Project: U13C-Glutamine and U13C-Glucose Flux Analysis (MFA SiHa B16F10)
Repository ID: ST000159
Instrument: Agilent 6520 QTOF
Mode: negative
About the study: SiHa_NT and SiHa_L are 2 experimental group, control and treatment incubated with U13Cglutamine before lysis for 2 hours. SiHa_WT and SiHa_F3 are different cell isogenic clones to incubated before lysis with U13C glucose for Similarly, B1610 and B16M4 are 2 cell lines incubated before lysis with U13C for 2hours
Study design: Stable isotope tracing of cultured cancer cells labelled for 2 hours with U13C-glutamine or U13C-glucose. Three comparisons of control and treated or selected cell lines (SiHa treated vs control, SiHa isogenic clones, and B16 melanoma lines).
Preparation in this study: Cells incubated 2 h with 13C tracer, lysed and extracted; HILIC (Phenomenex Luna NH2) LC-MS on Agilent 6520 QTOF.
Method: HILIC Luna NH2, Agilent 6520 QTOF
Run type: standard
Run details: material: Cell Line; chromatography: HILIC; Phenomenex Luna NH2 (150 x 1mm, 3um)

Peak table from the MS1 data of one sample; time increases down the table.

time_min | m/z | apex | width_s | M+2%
10.65 | 334.140 | 1.2e3 | 32 | -
10.65 | 287.912 | 9.9e2 | 52 | -
10.65 | 265.148 | 9.2e2 | 25 | -
10.67 | 956.981 | 1.2e3 | 52 | -
10.68 | 377.274 | 2.5e3 | 128 | -
10.68 | 441.129 | 9.6e2 | 12 | -
10.70 | 233.925 | 1.6e3 | 89 | -
10.70 | 382.165 | 1.1e3 | 51 | -
10.70 | 289.057 | 9.8e2 | 16 | -
10.72 | 248.973 | 1.9e3 | 138 | -
10.72 | 310.903 | 1.9e3 | 99 | -
10.72 | 249.042 | 1.8e3 | 9 | -
10.72 | 327.023 | 1.5e3 | 27 | -
10.77 | 274.055 | 1.8e3 | 59 | -
10.77 | 258.077 | 9.4e2 | 30 | -
10.78 | 249.038 | 2.1e3 | 60 | -
10.78 | 335.067 | 1.1e3 | 51 | -
10.82 | 1001.923 | 2.2e3 | 120 | -
10.82 | 352.860 | 1.0e3 | 54 | -
10.83 | 234.923 | 1.6e3 | 30 | -
10.83 | 339.036 | 1.6e3 | 46 | -
10.83 | 288.069 | 9.8e2 | 36 | -
10.85 | 956.971 | 1.2e3 | 10 | -
10.85 | 210.932 | 1.2e3 | 34 | -
10.87 | 957.972 | 1.8e3 | 102 | -
10.87 | 211.065 | 1.1e3 | 12 | -
10.87 | 261.058 | 9.2e2 | 36 | -
10.92 | 409.195 | 1.5e3 | 19 | -
10.93 | 364.890 | 1.8e3 | 116 | -
10.93 | 345.089 | 1.6e3 | 70 | -
10.93 | 253.021 | 1.3e3 | 32 | -
10.95 | 642.963 | 1.6e3 | 20 | -
10.95 | 866.003 | 1.3e3 | 16 | -
10.95 | 366.888 | 1.0e3 | 22 | -
10.98 | 370.870 | 1.3e3 | 84 | -
10.98 | 304.064 | 1.2e3 | 37 | -
10.98 | 402.998 | 1.0e3 | 48 | -
11.00 | 642.959 | 1.4e3 | 19 | -
11.00 | 211.065 | 1.2e3 | 4 | -
11.02 | 497.310 | 1.8e3 | 129 | -
11.02 | 407.280 | 1.1e3 | 28 | -
11.05 | 866.012 | 1.6e3 | 28 | -
11.05 | 382.168 | 1.0e3 | 13 | -
11.07 | 330.866 | 1.1e3 | 14 | -
11.07 | 210.933 | 1.0e3 | 24 | -
11.10 | 304.065 | 9.9e2 | 14 | -
11.12 | 292.891 | 2.3e3 | 14 | -
11.13 | 310.906 | 1.4e3 | 18 | -
11.13 | 334.147 | 9.8e2 | 10 | -
11.13 | 285.048 | 9.7e2 | 13 | -
11.15 | 968.018 | 2.3e3 | 7 | -
11.15 | 384.982 | 1.4e3 | 46 | -
11.15 | 253.024 | 1.1e3 | 7 | -
11.15 | 956.982 | 1.0e3 | 23 | -
11.17 | 258.074 | 1.0e3 | 13 | -
11.18 | 409.196 | 1.6e3 | 18 | -
11.18 | 472.299 | 9.6e2 | 36 | -
11.20 | 176.044 | 1.5e3 | 17 | -
11.28 | 705.996 | 1.3e3 | 23 | -
11.30 | 292.990 | 1.6e3 | 14 | -
11.30 | 335.062 | 1.1e3 | 26 | -
11.30 | 408.839 | 9.5e2 | 23 | -
11.32 | 318.005 | 1.1e3 | 13 | -
11.35 | 211.067 | 1.1e3 | 38 | -
11.37 | 332.860 | 2.5e3 | 32 | -
11.37 | 290.991 | 1.4e3 | 42 | -
11.38 | 330.862 | 2.5e3 | 32 | -
11.38 | 410.840 | 9.7e2 | 30 | -
11.40 | 391.038 | 1.3e3 | 29 | -
11.40 | 319.999 | 9.9e2 | 42 | -
11.42 | 625.960 | 1.5e3 | 21 | -
11.42 | 469.943 | 9.1e2 | 30 | -
11.45 | 292.894 | 1.7e3 | 10 | -
11.45 | 80.918 | 1.7e3 | 33 | -
11.45 | 389.042 | 1.2e3 | 30 | -
11.45 | 289.061 | 1.1e3 | 26 | -
11.45 | 322.481 | 9.3e2 | 18 | -
11.45 | 407.280 | 9.3e2 | 58 | -
11.47 | 292.987 | 1.7e3 | 14 | -
11.48 | 368.971 | 2.3e3 | 40 | -
11.50 | 430.959 | 1.7e3 | 38 | -
11.53 | 344.472 | 1.0e3 | 20 | -
11.55 | 78.920 | 1.5e3 | 37 | -
11.55 | 239.914 | 1.1e3 | 60 | -
11.58 | 344.478 | 1.2e3 | 15 | -
11.58 | 218.986 | 1.2e3 | 28 | -
11.60 | 334.145 | 1.0e3 | 37 | -
11.63 | 710.933 | 1.4e3 | 33 | -
11.65 | 168.991 | 1.1e3 | 41 | -
11.65 | 272.087 | 9.3e2 | 17 | -
11.68 | 389.037 | 9.5e2 | 8 | -
11.70 | 177.043 | 1.0e3 | 19 | -
11.72 | 291.100 | 9.9e2 | 13 | -
11.72 | 289.059 | 9.2e2 | 15 | -
11.73 | 996.012 | 2.2e3 | 106 | -
11.75 | 272.088 | 9.4e2 | 8 | -
11.77 | 999.924 | 1.7e3 | 135 | -
11.77 | 1040.038 | 1.1e3 | 27 | -
11.78 | 331.101 | 1.0e3 | 13 | -
11.82 | 866.007 | 1.4e3 | 19 | -
11.82 | 233.924 | 1.3e3 | 25 | -
11.85 | 1040.050 | 1.1e3 | 15 | -
11.85 | 288.071 | 1.1e3 | 10 | -
11.87 | 289.065 | 1.2e3 | 11 | -
11.88 | 335.065 | 1.2e3 | 42 | -
11.90 | 352.039 | 1.5e3 | 21 | -
11.92 | 272.086 | 1.0e3 | 9 | -
11.93 | 234.923 | 1.8e3 | 100 | -
11.93 | 339.036 | 1.8e3 | 62 | -
11.93 | 176.046 | 1.6e3 | 96 | -
11.93 | 370.871 | 9.3e2 | 30 | -
11.93 | 625.958 | 9.3e2 | 8 | -
11.95 | 866.008 | 1.4e3 | 37 | -
11.97 | 193.908 | 1.4e3 | 67 | -
11.97 | 211.066 | 1.0e3 | 17 | -
11.98 | 339.123 | 2.1e3 | 144 | -
11.98 | 248.046 | 1.0e3 | 14 | -
12.00 | 304.061 | 1.9e3 | 8 | -
12.03 | 288.069 | 1.6e3 | 40 | -
12.03 | 261.058 | 1.1e3 | 34 | -
12.03 | 306.060 | 9.8e2 | 31 | -
12.03 | 258.075 | 9.3e2 | 16 | -
12.05 | 253.021 | 1.4e3 | 48 | -
12.07 | 441.134 | 1.3e3 | 31 | -
12.07 | 189.931 | 9.5e2 | 24 | -
12.07 | 250.981 | 9.2e2 | 24 | -
12.08 | 345.090 | 2.0e3 | 36 | -
12.08 | 101.953 | 1.5e3 | 76 | -
12.08 | 289.060 | 1.1e3 | 19 | -
12.08 | 272.090 | 1.0e3 | 25 | -
12.10 | 382.166 | 1.2e3 | 63 | -
12.12 | 382.164 | 1.4e3 | 22 | -
12.12 | 347.092 | 1.1e3 | 24 | -
12.12 | 331.099 | 1.1e3 | 11 | -
12.13 | 402.998 | 1.2e3 | 50 | -
12.17 | 996.005 | 1.6e3 | 14 | -
12.18 | 370.868 | 1.2e3 | 22 | -
12.20 | 335.064 | 1.0e3 | 33 | -
12.22 | 145.942 | 2.5e3 | 95 | -
12.22 | 310.902 | 1.9e3 | 41 | -
12.22 | 366.883 | 9.6e2 | 6 | -
12.23 | 327.021 | 2.0e3 | 56 | -
12.25 | 248.043 | 1.2e3 | 26 | -
12.28 | 364.890 | 1.7e3 | 49 | -
12.30 | 239.915 | 1.3e3 | 50 | -
12.30 | 336.900 | 1.0e3 | 9 | -
12.33 | 1040.047 | 9.5e2 | 11 | -
12.35 | 174.959 | 1.0e3 | 11 | -
12.37 | 211.066 | 1.2e3 | 51 | -
12.37 | 253.018 | 1.1e3 | 8 | -
12.40 | 193.911 | 1.1e3 | 8 | -
12.40 | 370.873 | 1.1e3 | 9 | -
12.43 | 996.011 | 1.9e3 | 32 | -
12.43 | 957.972 | 1.8e3 | 88 | -
12.43 | 982.994 | 1.2e3 | 24 | -
12.45 | 313.932 | 1.3e3 | 39 | -
12.45 | 956.978 | 1.1e3 | 95 | -
12.47 | 289.063 | 1.2e3 | 14 | -
12.50 | 352.042 | 2.4e3 | 43 | -
12.50 | 372.111 | 1.2e3 | 24 | -
12.50 | 331.086 | 1.1e3 | 8 | -
12.50 | 272.086 | 9.2e2 | 20 | -
12.52 | 336.901 | 9.2e2 | 9 | -
12.60 | 372.109 | 1.6e3 | 15 | -
12.60 | 366.052 | 1.0e3 | 18 | -
12.62 | 312.985 | 9.7e2 | 12 | -
12.63 | 982.996 | 1.2e3 | 38 | -
12.67 | 352.038 | 1.9e3 | 27 | -
12.68 | 211.070 | 1.2e3 | 7 | -
12.68 | 287.915 | 1.1e3 | 16 | -
12.70 | 999.922 | 1.7e3 | 22 | -
12.72 | 210.930 | 1.4e3 | 9 | -
12.73 | 249.042 | 1.5e3 | 16 | -
12.73 | 248.975 | 1.4e3 | 12 | -
12.73 | 866.020 | 1.1e3 | 8 | -
12.75 | 377.277 | 1.9e3 | 12 | -
12.75 | 866.008 | 1.4e3 | 52 | -
12.75 | 403.004 | 1.2e3 | 20 | -
12.75 | 334.146 | 9.7e2 | 18 | -
12.77 | 999.932 | 1.6e3 | 13 | -
12.77 | 409.203 | 1.2e3 | 6 | -
12.83 | 382.166 | 1.4e3 | 188 | -
12.83 | 289.058 | 1.3e3 | 26 | -
12.83 | 370.871 | 1.2e3 | 10 | -
12.90 | 377.272 | 1.7e3 | 27 | -
12.90 | 330.991 | 1.0e3 | 9 | -
12.90 | 389.117 | 9.5e2 | 35 | -
12.93 | 326.025 | 1.0e3 | 41 | -
12.93 | 441.133 | 9.8e2 | 31 | -
12.93 | 291.103 | 9.5e2 | 20 | -
12.95 | 293.891 | 1.0e3 | 17 | -
12.98 | 336.897 | 1.6e3 | 24 | -
12.98 | 239.914 | 1.0e3 | 45 | -
13.02 | 253.021 | 1.8e3 | 42 | -
13.05 | 248.970 | 1.4e3 | 10 | -
13.08 | 274.053 | 1.8e3 | 12 | -
13.08 | 403.001 | 1.4e3 | 18 | -
13.08 | 409.192 | 1.2e3 | 20 | -
13.10 | 288.069 | 1.1e3 | 22 | -
13.13 | 402.999 | 1.4e3 | 72 | -
